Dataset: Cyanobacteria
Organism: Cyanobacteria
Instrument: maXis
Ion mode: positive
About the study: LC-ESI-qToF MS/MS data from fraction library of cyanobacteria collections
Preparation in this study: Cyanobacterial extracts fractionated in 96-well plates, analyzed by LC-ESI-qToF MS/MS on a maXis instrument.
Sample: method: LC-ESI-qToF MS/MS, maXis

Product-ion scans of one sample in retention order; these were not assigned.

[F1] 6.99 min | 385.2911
142.999 / 5
210.079 / 4
245.137 / 4
255.169 / 3
279.242 / 3
283.130 / 3
330.726 / 3
333.152 / 4
337.127 / 4
339.734 / 5
350.735 / 3
358.731 / 3
364.974 / 4
385.291 / 100

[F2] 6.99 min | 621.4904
109.101 / 7
275.298 / 7
303.306 / 7
305.310 / 9
387.400 / 22
405.406 / 61
406.412 / 16
423.420 / 35
424.424 / 9
441.428 / 19
442.437 / 12
459.441 / 100
460.444 / 35
619.411 / 21

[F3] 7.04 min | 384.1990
142.944 / 6
176.081 / 8
187.160 / 8
258.198 / 9
313.735 / 9
319.165 / 11
325.326 / 6
330.219 / 7
330.721 / 8
341.219 / 10
342.211 / 9
350.735 / 6
382.272 / 18
384.199 / 100

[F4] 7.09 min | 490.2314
288.918 / 5
330.227 / 3
351.198 / 3
351.265 / 3
383.161 / 3
405.186 / 3
415.195 / 3
425.162 / 3
433.123 / 4
439.346 / 3
475.334 / 4
488.313 / 5
488.369 / 5
490.233 / 100

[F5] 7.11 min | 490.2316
221.054 / 2
240.041 / 2
288.923 / 3
352.288 / 2
429.234 / 2
432.970 / 2
435.728 / 3
439.380 / 2
447.153 / 2
448.475 / 2
451.460 / 3
468.186 / 2
487.365 / 4
490.232 / 100

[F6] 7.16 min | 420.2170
183.133 / 8
185.064 / 9
193.107 / 9
231.033 / 8
232.090 / 10
263.131 / 9
350.896 / 11
362.018 / 8
395.010 / 9
400.189 / 8
400.329 / 8
406.256 / 8
417.297 / 14
420.218 / 100

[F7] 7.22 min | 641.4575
164.106 / 7
175.094 / 7
331.160 / 7
359.897 / 8
469.302 / 7
473.321 / 8
479.404 / 8
501.239 / 8
605.195 / 7
626.418 / 7
629.425 / 8
639.396 / 10
639.494 / 7
641.458 / 100

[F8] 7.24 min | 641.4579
82.967 / 4
183.120 / 4
361.281 / 5
449.388 / 4
464.747 / 5
474.282 / 4
479.366 / 6
479.412 / 7
529.347 / 4
557.231 / 4
623.415 / 4
638.390 / 4
639.396 / 6
641.460 / 100

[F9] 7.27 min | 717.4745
343.224 / 10
350.672 / 6
382.264 / 13
407.718 / 6
457.664 / 7
558.782 / 6
559.380 / 31
560.381 / 9
567.862 / 5
621.977 / 7
631.401 / 23
632.404 / 14
645.457 / 7
717.475 / 100

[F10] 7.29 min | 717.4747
226.976 / 2
382.274 / 1
383.276 / 2
413.286 / 3
432.288 / 2
559.380 / 8
560.383 / 2
631.401 / 14
632.404 / 4
633.393 / 2
645.459 / 3
646.460 / 2
715.412 / 2
717.478 / 100

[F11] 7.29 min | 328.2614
189.158 / 7
206.154 / 7
213.166 / 8
238.133 / 7
248.188 / 7
288.163 / 9
294.279 / 100
294.355 / 7
295.284 / 30
296.285 / 12
309.253 / 7
318.662 / 7
326.309 / 23
328.264 / 11

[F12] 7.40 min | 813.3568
211.034 / 91
212.037 / 13
219.137 / 14
281.115 / 14
282.112 / 10
293.062 / 10
378.207 / 10
429.165 / 100
430.167 / 42
514.333 / 11
647.291 / 19
663.223 / 11
810.384 / 11
811.466 / 10

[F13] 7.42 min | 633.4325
121.110 / 10
124.119 / 7
151.108 / 7
189.134 / 6
215.126 / 8
233.022 / 7
314.274 / 8
322.269 / 14
334.266 / 21
337.271 / 10
451.346 / 8
609.070 / 7
631.304 / 26
633.433 / 100

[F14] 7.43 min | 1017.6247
186.046 / 3
189.053 / 8
203.056 / 3
241.118 / 9
302.099 / 4
407.181 / 10
450.966 / 3
526.736 / 3
633.434 / 100
634.440 / 30
635.439 / 12
649.400 / 4
888.525 / 4
1017.618 / 3

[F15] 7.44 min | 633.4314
241.141 / 5
322.267 / 4
334.272 / 5
335.214 / 3
338.240 / 4
362.923 / 5
451.337 / 6
476.926 / 3
519.133 / 3
630.367 / 3
630.432 / 4
631.312 / 20
631.414 / 6
633.434 / 100

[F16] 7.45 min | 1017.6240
93.069 / 9
418.332 / 7
456.214 / 8
502.345 / 8
517.332 / 7
562.657 / 10
584.373 / 7
609.301 / 8
618.171 / 7
627.380 / 11
633.430 / 100
634.433 / 30
635.436 / 11
790.675 / 8

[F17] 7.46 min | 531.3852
126.101 / 3
204.076 / 3
253.082 / 3
279.196 / 3
315.165 / 3
349.193 / 4
355.141 / 2
371.203 / 3
375.692 / 3
491.334 / 3
513.248 / 3
529.350 / 5
529.390 / 3
531.387 / 100

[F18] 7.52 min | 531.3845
135.116 / 4
151.108 / 4
188.076 / 4
190.115 / 3
279.198 / 4
348.290 / 6
361.182 / 6
386.332 / 5
395.208 / 4
416.205 / 4
505.977 / 4
528.340 / 4
529.341 / 48
531.385 / 100

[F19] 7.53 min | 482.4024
133.085 / 10
163.110 / 11
163.146 / 10
179.990 / 9
221.139 / 10
283.172 / 100
284.183 / 20
340.280 / 11
414.886 / 11
452.259 / 10
461.367 / 10
462.389 / 10
480.221 / 10
482.402 / 19

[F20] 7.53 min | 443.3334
135.049 / 3
156.088 / 3
171.114 / 3
171.849 / 3
187.081 / 4
220.944 / 3
314.108 / 3
314.892 / 3
328.171 / 3
330.736 / 3
380.338 / 3
423.218 / 3
427.359 / 3
443.334 / 100

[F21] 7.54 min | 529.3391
132.994 / 9
139.085 / 8
143.087 / 12
165.086 / 9
199.077 / 8
204.013 / 8
249.095 / 10
313.284 / 8
318.221 / 9
327.203 / 8
407.212 / 10
526.307 / 9
526.425 / 9
529.339 / 100

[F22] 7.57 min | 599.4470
109.102 / 5
149.103 / 5
177.052 / 5
282.140 / 5
306.982 / 5
362.182 / 6
402.175 / 5
555.354 / 5
565.593 / 5
567.313 / 5
569.495 / 5
579.418 / 5
597.321 / 6
599.448 / 100

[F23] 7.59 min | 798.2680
591.310 / 11
599.112 / 16
616.726 / 12
617.117 / 53
618.127 / 11
619.427 / 12
644.141 / 22
659.171 / 46
660.172 / 15
677.180 / 100
678.181 / 54
679.187 / 19
720.368 / 11
798.272 / 12

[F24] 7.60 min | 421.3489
133.083 / 25
134.931 / 9
149.125 / 9
177.114 / 15
178.125 / 9
198.140 / 11
216.930 / 11
239.147 / 100
240.153 / 27
244.029 / 13
294.119 / 10
306.873 / 9
338.183 / 9
398.737 / 10

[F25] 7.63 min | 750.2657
361.185 / 17
457.341 / 14
574.099 / 13
602.093 / 14
602.133 / 16
603.106 / 46
604.107 / 20
631.135 / 13
645.157 / 21
646.163 / 31
663.164 / 100
664.164 / 54
747.420 / 14
750.265 / 48

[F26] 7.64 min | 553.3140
317.115 / 8
343.232 / 9
421.236 / 23
434.246 / 10
435.256 / 24
436.259 / 14
448.270 / 12
463.290 / 9
465.261 / 10
507.275 / 35
508.281 / 9
551.315 / 8
551.394 / 11
553.320 / 100

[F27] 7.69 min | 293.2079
123.041 / 5
143.041 / 7
149.028 / 6
158.962 / 11
160.133 / 11
193.118 / 5
214.982 / 6
218.128 / 6
226.950 / 7
249.905 / 5
273.181 / 6
291.157 / 11
291.193 / 14
293.209 / 100

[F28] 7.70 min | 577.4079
105.073 / 9
147.131 / 10
207.106 / 10
264.232 / 9
391.721 / 10
397.348 / 100
398.349 / 54
414.707 / 10
416.351 / 9
447.350 / 9
493.244 / 9
574.406 / 9
575.414 / 22
577.403 / 10

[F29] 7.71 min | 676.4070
68.043 / 2
338.293 / 2
341.236 / 2
348.287 / 18
349.290 / 8
495.367 / 5
541.783 / 2
596.262 / 2
600.454 / 2
600.723 / 2
631.738 / 2
673.429 / 2
673.505 / 3
676.407 / 100

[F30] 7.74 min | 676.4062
113.072 / 2
173.044 / 3
208.174 / 2
277.177 / 2
348.287 / 7
349.288 / 3
364.819 / 2
389.233 / 2
419.234 / 3
451.275 / 2
631.374 / 4
653.826 / 2
674.469 / 4
676.408 / 100

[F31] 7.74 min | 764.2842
105.067 / 9
575.126 / 9
598.101 / 9
601.099 / 9
616.108 / 12
617.118 / 42
618.127 / 20
631.166 / 17
631.415 / 9
659.170 / 38
660.166 / 20
677.180 / 100
678.186 / 55
679.186 / 19

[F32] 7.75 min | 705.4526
179.107 / 7
231.106 / 7
281.191 / 7
311.183 / 8
326.278 / 10
335.134 / 16
384.191 / 7
421.248 / 8
424.161 / 10
501.243 / 8
535.313 / 7
614.914 / 9
694.937 / 7
705.453 / 100

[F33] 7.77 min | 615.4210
148.121 / 9
151.108 / 9
200.154 / 9
203.054 / 13
275.265 / 8
416.242 / 9
478.497 / 8
575.300 / 11
597.379 / 9
598.385 / 9
612.408 / 11
613.358 / 17
613.409 / 11
615.425 / 100

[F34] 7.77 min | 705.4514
134.114 / 8
137.132 / 7
158.973 / 9
177.094 / 6
241.115 / 8
287.116 / 6
290.180 / 6
312.753 / 7
396.333 / 7
411.214 / 7
415.349 / 6
527.390 / 6
698.058 / 7
705.456 / 100

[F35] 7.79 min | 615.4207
121.076 / 6
145.111 / 6
185.042 / 5
203.051 / 5
222.118 / 6
261.220 / 5
350.896 / 5
438.250 / 6
440.235 / 5
448.682 / 6
574.293 / 5
613.363 / 6
613.452 / 10
615.423 / 100

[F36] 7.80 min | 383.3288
147.122 / 13
157.102 / 25
183.115 / 21
185.134 / 17
197.133 / 24
211.145 / 15
212.148 / 14
213.158 / 25
225.159 / 15
239.177 / 17
257.184 / 19
365.317 / 72
366.327 / 27
383.328 / 100

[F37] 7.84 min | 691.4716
186.994 / 6
196.100 / 7
219.140 / 6
253.078 / 7
275.040 / 6
281.164 / 6
285.096 / 5
332.156 / 5
397.216 / 6
404.917 / 5
559.464 / 6
590.391 / 6
689.408 / 5
691.472 / 100

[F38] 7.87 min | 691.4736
135.053 / 4
273.116 / 4
321.132 / 4
349.171 / 4
389.229 / 4
533.298 / 5
539.285 / 5
567.246 / 4
592.464 / 4
593.346 / 4
608.775 / 4
609.851 / 4
660.791 / 4
691.475 / 100

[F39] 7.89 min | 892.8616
241.109 / 6
450.171 / 7
451.147 / 6
614.425 / 7
652.426 / 7
677.284 / 7
677.756 / 7
763.284 / 10
841.400 / 7
889.346 / 9
889.676 / 7
889.863 / 7
890.349 / 7
892.860 / 100

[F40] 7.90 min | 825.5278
159.008 / 10
173.127 / 10
197.105 / 12
232.054 / 11
240.917 / 10
253.220 / 10
302.165 / 10
497.304 / 14
567.286 / 12
632.044 / 11
704.492 / 12
822.521 / 18
823.480 / 100
825.531 / 69

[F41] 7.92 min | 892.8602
277.101 / 11
278.168 / 12
279.178 / 11
293.055 / 11
453.174 / 15
669.732 / 12
720.300 / 12
740.759 / 12
754.823 / 11
825.953 / 12
826.550 / 11
842.563 / 11
847.512 / 15
892.866 / 100

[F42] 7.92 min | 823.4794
189.172 / 6
195.056 / 6
221.225 / 5
235.132 / 6
313.275 / 8
343.219 / 8
409.298 / 6
497.310 / 6
569.289 / 7
658.433 / 6
752.932 / 5
820.329 / 5
821.498 / 12
823.472 / 100

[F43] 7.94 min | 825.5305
169.102 / 9
179.094 / 9
211.145 / 9
295.147 / 11
430.340 / 10
497.305 / 12
571.358 / 11
621.798 / 10
638.933 / 12
794.451 / 9
822.080 / 9
822.522 / 12
823.485 / 74
825.533 / 100

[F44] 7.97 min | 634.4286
278.208 / 15
302.220 / 12
317.210 / 14
338.267 / 17
376.239 / 12
405.296 / 17
417.059 / 13
430.909 / 12
434.283 / 21
613.478 / 62
614.480 / 56
615.486 / 14
631.451 / 14
634.426 / 100

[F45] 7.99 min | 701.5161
226.946 / 2
253.123 / 2
329.132 / 2
374.316 / 2
383.112 / 2
421.244 / 2
430.917 / 2
443.193 / 2
526.389 / 2
664.085 / 2
676.980 / 2
699.298 / 2
699.493 / 2
701.518 / 100

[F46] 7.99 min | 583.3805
135.063 / 8
169.190 / 7
250.218 / 8
261.983 / 9
307.212 / 7
351.183 / 7
522.438 / 10
539.327 / 8
567.363 / 8
567.905 / 8
574.746 / 7
581.307 / 12
581.385 / 18
583.384 / 100

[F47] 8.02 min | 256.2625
121.109 / 4
141.160 / 4
144.976 / 4
200.069 / 4
208.176 / 4
214.912 / 5
233.155 / 5
237.145 / 3
237.187 / 6
250.948 / 4
256.262 / 100

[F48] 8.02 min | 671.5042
161.091 / 8
178.059 / 7
187.097 / 7
288.923 / 9
313.274 / 10
371.172 / 7
380.316 / 7
417.233 / 8
542.631 / 8
567.274 / 10
649.436 / 9
651.008 / 9
669.436 / 8
671.504 / 100

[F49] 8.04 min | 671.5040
157.104 / 8
237.114 / 9
279.195 / 9
352.213 / 9
375.109 / 8
509.435 / 9
568.341 / 8
625.700 / 8
633.416 / 9
655.432 / 9
657.458 / 8
660.391 / 9
669.400 / 10
671.508 / 100

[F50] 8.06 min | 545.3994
215.090 / 4
223.071 / 5
223.996 / 4
226.953 / 4
231.179 / 4
273.192 / 4
275.196 / 4
279.115 / 4
323.365 / 4
351.179 / 4
404.021 / 4
486.869 / 4
504.300 / 4
545.401 / 100

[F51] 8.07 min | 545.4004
158.996 / 4
225.189 / 4
273.221 / 4
275.195 / 4
293.203 / 7
309.144 / 5
349.201 / 4
354.251 / 4
425.182 / 4
456.472 / 4
473.478 / 5
503.879 / 4
541.755 / 4
545.402 / 100

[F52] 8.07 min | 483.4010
109.105 / 7
228.237 / 8
343.235 / 8
347.882 / 7
350.895 / 7
358.663 / 8
370.187 / 7
434.188 / 8
450.226 / 8
480.191 / 7
480.505 / 10
481.217 / 8
481.515 / 9
483.399 / 100

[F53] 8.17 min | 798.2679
575.110 / 8
598.104 / 7
617.122 / 44
618.125 / 24
619.120 / 7
629.117 / 7
659.170 / 39
660.175 / 13
661.173 / 10
677.180 / 100
678.180 / 34
679.188 / 10
795.482 / 7
798.272 / 14

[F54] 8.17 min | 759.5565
121.071 / 3
177.059 / 3
301.172 / 3
361.257 / 3
472.766 / 3
502.879 / 3
617.120 / 11
635.328 / 5
659.170 / 4
660.426 / 3
677.178 / 13
738.507 / 3
757.455 / 8
759.558 / 100

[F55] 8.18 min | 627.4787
105.069 / 8
131.090 / 10
186.075 / 8
332.259 / 7
350.265 / 13
373.173 / 8
377.096 / 8
380.277 / 10
398.287 / 15
424.324 / 7
493.342 / 9
613.478 / 32
614.485 / 12
627.481 / 100

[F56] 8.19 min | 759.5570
285.176 / 3
343.176 / 3
377.185 / 3
549.103 / 4
575.424 / 4
617.122 / 19
634.348 / 3
635.323 / 4
659.170 / 13
660.169 / 5
667.951 / 3
677.179 / 55
678.185 / 7
759.557 / 100

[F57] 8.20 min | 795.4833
589.110 / 9
598.104 / 10
599.109 / 14
617.124 / 77
618.121 / 30
619.789 / 10
659.172 / 47
660.173 / 25
661.172 / 11
677.178 / 100
678.183 / 72
793.470 / 14
793.567 / 10
795.487 / 11

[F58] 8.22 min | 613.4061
109.101 / 10
185.050 / 12
191.145 / 12
203.050 / 9
279.193 / 22
287.170 / 10
339.195 / 9
357.206 / 19
359.206 / 10
539.243 / 11
572.338 / 11
610.268 / 12
611.383 / 16
613.404 / 100

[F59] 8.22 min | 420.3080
121.102 / 8
148.943 / 8
191.035 / 7
220.019 / 8
254.178 / 7
307.217 / 13
307.341 / 7
308.242 / 7
309.230 / 7
389.868 / 7
418.331 / 8
418.368 / 9
418.710 / 8
420.307 / 100

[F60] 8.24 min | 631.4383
183.041 / 1
229.070 / 2
274.216 / 1
301.217 / 1
335.129 / 4
355.125 / 1
485.378 / 1
525.375 / 2
526.381 / 1
627.478 / 2
627.521 / 1
629.386 / 2
629.506 / 1
631.439 / 100

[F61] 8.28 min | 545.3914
131.059 / 9
131.089 / 11
134.114 / 10
183.125 / 11
211.133 / 10
215.175 / 10
226.949 / 9
227.165 / 10
275.201 / 13
291.212 / 10
317.132 / 10
333.203 / 9
401.317 / 9
545.396 / 100

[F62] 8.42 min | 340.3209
144.110 / 8
149.133 / 8
153.126 / 8
178.036 / 10
211.076 / 9
218.126 / 8
257.052 / 8
279.189 / 8
292.725 / 8
322.708 / 8
323.300 / 10
331.219 / 8
338.212 / 8
340.321 / 100

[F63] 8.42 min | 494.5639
121.107 / 10
160.125 / 12
176.118 / 12
180.105 / 10
226.956 / 10
242.279 / 11
303.114 / 10
353.242 / 10
362.823 / 13
375.036 / 10
395.347 / 10
479.369 / 24
491.405 / 10
494.563 / 100

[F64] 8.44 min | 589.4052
161.096 / 2
276.200 / 3
279.196 / 4
280.188 / 3
318.254 / 2
333.208 / 3
411.366 / 4
452.710 / 2
509.980 / 2
539.831 / 2
586.444 / 10
587.388 / 5
587.453 / 2
589.407 / 100

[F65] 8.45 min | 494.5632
173.112 / 10
204.113 / 9
204.950 / 9
214.085 / 8
288.925 / 11
296.106 / 7
391.124 / 8
424.293 / 11
442.435 / 9
446.287 / 7
477.274 / 7
491.345 / 7
492.191 / 10
494.567 / 100

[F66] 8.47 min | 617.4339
143.073 / 9
207.172 / 9
222.097 / 10
226.957 / 12
311.230 / 9
341.217 / 9
349.220 / 10
398.240 / 9
399.210 / 10
495.529 / 9
598.481 / 14
614.415 / 15
615.427 / 100
617.435 / 65

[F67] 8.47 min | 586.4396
97.965 / 14
147.115 / 15
324.138 / 16
333.198 / 19
447.830 / 14
475.809 / 14
514.759 / 15
567.255 / 16
583.384 / 33
583.423 / 20
584.358 / 24
584.426 / 34
584.862 / 26
586.442 / 100

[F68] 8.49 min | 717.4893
173.055 / 5
274.186 / 4
333.199 / 16
334.206 / 6
350.664 / 4
430.914 / 5
463.266 / 6
499.267 / 6
585.448 / 21
586.452 / 9
707.453 / 5
715.459 / 5
715.891 / 4
717.490 / 100

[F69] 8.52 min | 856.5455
158.963 / 12
159.116 / 13
188.224 / 9
191.069 / 9
203.156 / 24
204.161 / 10
211.153 / 18
344.256 / 11
479.305 / 14
491.237 / 8
852.580 / 12
853.453 / 9
853.605 / 9
856.545 / 100

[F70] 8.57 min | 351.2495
107.094 / 5
135.056 / 5
165.905 / 4
208.113 / 6
279.193 / 100
279.245 / 4
280.196 / 23
281.194 / 15
313.290 / 4
331.303 / 5
333.685 / 4
349.179 / 4
349.289 / 4
351.251 / 11

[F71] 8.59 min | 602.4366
195.220 / 5
246.181 / 5
278.207 / 8
374.266 / 9
376.251 / 6
389.407 / 6
407.421 / 15
408.424 / 4
425.440 / 5
434.287 / 10
443.446 / 9
599.354 / 4
600.472 / 4
602.440 / 100

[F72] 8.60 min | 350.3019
181.124 / 6
189.156 / 7
265.247 / 5
279.193 / 14
280.196 / 20
293.130 / 7
299.199 / 5
319.170 / 7
348.281 / 18
350.302 / 100

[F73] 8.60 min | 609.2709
134.102 / 12
336.210 / 12
346.310 / 12
407.419 / 17
444.448 / 18
485.226 / 16
533.245 / 14
550.262 / 13
559.231 / 18
591.258 / 31
606.373 / 14
606.404 / 18
607.399 / 15
609.268 / 100

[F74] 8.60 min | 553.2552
133.101 / 7
162.072 / 6
220.930 / 5
224.927 / 6
264.110 / 6
270.102 / 7
317.139 / 7
363.076 / 8
392.159 / 6
443.310 / 6
466.344 / 7
518.831 / 6
551.377 / 8
553.255 / 100

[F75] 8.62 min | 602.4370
125.133 / 4
278.208 / 4
325.213 / 4
374.266 / 7
376.244 / 6
404.277 / 4
407.426 / 20
408.432 / 4
425.440 / 5
434.286 / 13
443.444 / 11
582.409 / 4
584.428 / 5
602.438 / 100

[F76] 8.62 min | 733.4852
129.050 / 3
170.994 / 3
190.156 / 3
226.956 / 5
287.190 / 4
337.127 / 3
337.156 / 4
411.331 / 4
480.239 / 4
496.292 / 3
673.173 / 4
731.416 / 3
731.486 / 4
733.487 / 100

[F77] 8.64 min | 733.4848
229.071 / 3
313.337 / 3
408.140 / 3
428.752 / 3
430.204 / 3
434.824 / 3
477.243 / 3
511.617 / 3
634.449 / 3
667.449 / 3
704.546 / 3
731.380 / 3
731.456 / 3
733.487 / 100

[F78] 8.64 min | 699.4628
133.062 / 8
226.950 / 10
279.189 / 9
393.260 / 8
394.734 / 8
424.901 / 11
428.699 / 9
443.233 / 16
444.237 / 16
497.313 / 9
629.485 / 8
695.368 / 9
697.474 / 13
699.469 / 100

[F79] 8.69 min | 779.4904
158.961 / 2
226.950 / 2
285.240 / 2
333.203 / 4
469.278 / 9
471.300 / 2
551.278 / 4
585.450 / 2
619.451 / 2
663.169 / 3
701.748 / 2
763.483 / 2
777.473 / 4
779.492 / 100

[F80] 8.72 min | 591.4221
131.091 / 5
171.125 / 6
197.099 / 5
228.096 / 5
248.163 / 5
299.189 / 5
335.218 / 7
396.384 / 5
411.357 / 5
413.366 / 7
431.166 / 5
524.331 / 6
589.405 / 23
591.421 / 100

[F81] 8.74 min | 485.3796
230.244 / 5
242.092 / 4
245.090 / 5
247.076 / 5
288.919 / 7
289.187 / 6
299.192 / 5
321.224 / 4
368.866 / 5
428.245 / 6
440.728 / 5
482.322 / 5
482.889 / 5
485.379 / 100

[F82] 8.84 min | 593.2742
158.961 / 5
275.205 / 6
279.192 / 5
280.191 / 5
293.218 / 8
431.194 / 8
447.215 / 5
460.220 / 5
462.228 / 5
533.255 / 5
534.254 / 4
590.443 / 6
591.422 / 7
593.275 / 100

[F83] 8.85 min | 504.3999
145.099 / 5
164.057 / 5
210.114 / 5
256.299 / 5
307.202 / 5
329.659 / 6
352.763 / 5
406.350 / 5
436.222 / 5
443.340 / 5
466.336 / 5
468.322 / 6
486.387 / 8
504.402 / 100

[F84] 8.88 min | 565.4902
168.138 / 11
210.134 / 10
278.249 / 79
279.254 / 30
295.275 / 68
296.275 / 18
362.928 / 13
501.437 / 33
502.439 / 19
533.468 / 83
534.472 / 50
539.590 / 11
562.367 / 14
565.496 / 100

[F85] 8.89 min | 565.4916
133.098 / 12
227.958 / 13
236.200 / 13
263.153 / 10
278.247 / 100
278.281 / 12
279.252 / 36
295.274 / 47
296.272 / 20
501.440 / 28
533.469 / 93
534.466 / 39
535.474 / 15
565.490 / 97

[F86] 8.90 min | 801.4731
235.211 / 10
325.193 / 10
491.255 / 22
533.272 / 12
551.293 / 14
563.288 / 13
565.293 / 13
631.354 / 17
632.349 / 10
713.389 / 66
714.397 / 27
798.514 / 13
798.559 / 17
801.469 / 100

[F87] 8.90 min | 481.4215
182.106 / 4
196.203 / 6
208.205 / 26
209.209 / 5
226.213 / 6
316.186 / 4
402.375 / 7
432.380 / 5
440.177 / 5
463.349 / 5
464.410 / 21
465.412 / 10
479.395 / 4
481.421 / 100

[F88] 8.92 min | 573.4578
99.087 / 5
118.075 / 4
158.968 / 4
186.127 / 4
224.157 / 3
279.189 / 17
303.231 / 3
317.143 / 5
448.813 / 4
536.520 / 4
538.387 / 3
560.483 / 3
571.380 / 3
573.461 / 100

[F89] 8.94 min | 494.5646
140.955 / 7
179.046 / 8
205.132 / 6
288.930 / 8
305.123 / 6
319.159 / 8
324.282 / 6
393.473 / 6
424.321 / 8
436.693 / 6
475.449 / 6
476.365 / 7
477.334 / 7
494.563 / 100

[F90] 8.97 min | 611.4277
60.042 / 10
109.101 / 12
158.968 / 10
241.198 / 10
301.217 / 19
333.203 / 16
388.298 / 11
402.781 / 12
471.784 / 11
472.896 / 10
528.452 / 10
608.139 / 14
609.408 / 24
611.427 / 100

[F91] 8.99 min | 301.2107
110.104 / 8
123.124 / 6
126.103 / 7
140.155 / 7
165.163 / 6
185.097 / 7
240.241 / 15
241.251 / 6
253.081 / 7
257.248 / 6
258.248 / 45
275.257 / 7
296.195 / 7
301.211 / 100
